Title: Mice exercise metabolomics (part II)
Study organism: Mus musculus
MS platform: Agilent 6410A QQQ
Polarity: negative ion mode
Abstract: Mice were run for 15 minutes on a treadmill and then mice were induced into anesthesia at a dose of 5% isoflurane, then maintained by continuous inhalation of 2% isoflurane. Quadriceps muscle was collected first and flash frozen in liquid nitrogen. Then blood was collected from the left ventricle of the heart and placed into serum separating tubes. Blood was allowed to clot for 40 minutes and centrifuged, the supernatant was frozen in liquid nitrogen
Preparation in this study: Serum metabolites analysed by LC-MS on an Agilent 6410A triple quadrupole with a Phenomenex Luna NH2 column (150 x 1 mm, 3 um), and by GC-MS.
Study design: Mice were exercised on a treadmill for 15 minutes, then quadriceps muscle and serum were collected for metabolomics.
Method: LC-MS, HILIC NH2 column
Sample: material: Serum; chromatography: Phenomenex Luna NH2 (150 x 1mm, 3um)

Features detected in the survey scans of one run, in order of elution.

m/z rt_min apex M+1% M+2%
330.973 30.27 8.2e2 - -
329.096 30.27 8.0e2 - -
257.822 30.27 7.5e2 - -
968.000 30.27 7.0e2 - -
241.219 30.27 6.9e2 - -
326.034 30.27 6.5e2 - -
263.061 30.29 1.3e3 - -
160.845 30.29 8.2e2 - -
310.907 30.30 9.9e2 - -
180.995 30.30 8.5e2 - -
146.030 30.30 7.1e2 - -
330.922 30.32 1.6e3 - -
248.048 30.32 1.2e3 - -
314.910 30.32 1.2e3 - -
257.924 30.32 9.2e2 - -
130.994 30.32 6.8e2 - -
284.270 30.34 7.6e2 - -
116.931 30.34 6.7e2 - -
115.081 30.35 1.9e3 - -
199.171 30.35 1.3e3 - -
271.160 30.35 8.9e2 - -
144.070 30.35 7.0e2 - -
209.937 30.37 1.7e3 - -
982.996 30.37 1.6e3 22 -
997.014 30.37 1.2e3 - -
256.238 30.37 1.0e3 - -
330.982 30.37 8.9e2 - -
171.141 30.39 1.9e3 - -
177.043 30.39 1.0e3 - -
806.990 30.39 8.0e2 - -
705.997 30.39 6.9e2 - -
329.104 30.42 6.9e2 - -
284.283 30.44 7.1e2 - -
209.948 30.45 1.2e3 - -
417.086 30.45 1.1e3 - -
357.010 30.47 7.6e2 - -
293.190 30.49 6.5e2 - -
330.920 30.54 1.5e3 - -
326.028 30.54 7.2e2 - -
136.895 30.55 8.9e2 - -
313.912 30.55 8.0e2 - -
310.905 30.55 7.9e2 - -
230.990 30.55 7.8e2 - -
129.095 30.57 9.6e2 - -
594.965 30.57 7.8e2 - -
173.960 30.59 1.0e3 - -
233.929 30.60 1.9e3 - -
311.913 30.60 8.3e2 - -
268.906 30.60 7.6e2 - -
271.163 30.60 7.4e2 - -
744.956 30.60 7.4e2 - -
197.814 30.62 2.0e3 - -
248.046 30.62 1.4e3 - -
136.942 30.62 1.1e3 - -
263.062 30.64 1.1e3 - -
234.007 30.64 7.9e2 - -
261.063 30.65 2.1e3 - -
155.952 30.65 6.8e2 - -
330.087 30.65 6.5e2 - -
336.905 30.67 2.1e3 - -
130.995 30.69 7.7e2 - -
174.064 30.69 6.6e2 - -
330.920 30.70 1.8e3 30 -
265.151 30.70 1.5e3 - -
345.088 30.70 7.9e2 - -
171.141 30.72 1.9e3 - -
180.994 30.72 7.9e2 - -
394.977 30.72 6.8e2 - -
272.886 30.74 1.8e3 27 -
146.028 30.74 6.9e2 - -
193.058 30.75 1.9e3 - -
171.143 30.77 1.7e3 - -
287.915 30.77 1.2e3 - -
280.990 30.77 8.6e2 - -
396.870 30.77 7.4e2 - -
233.927 30.79 1.9e3 - -
325.023 30.79 1.5e3 - -
292.893 30.79 1.3e3 - -
284.271 30.79 8.0e2 - -
208.074 30.80 1.7e3 - -
211.936 30.80 1.0e3 - -
212.933 30.80 6.6e2 - -
199.174 30.82 1.2e3 - -
336.901 30.84 2.1e3 - -
115.079 30.84 1.9e3 - -
195.814 30.84 1.5e3 - -
209.070 30.84 1.1e3 - -
241.218 30.84 7.0e2 - -
199.808 30.87 1.1e3 - -
162.841 30.87 9.7e2 - -
967.994 30.87 6.9e2 - -
337.900 30.87 6.7e2 - -
59.017 30.89 1.2e3 - -
174.960 30.89 1.2e3 - -
116.932 30.89 7.2e2 - -
193.058 30.90 1.6e3 - -
227.205 30.90 1.4e3 - -
253.020 30.90 7.8e2 - -
290.909 30.90 6.5e2 - -
366.891 30.90 6.4e2 - -
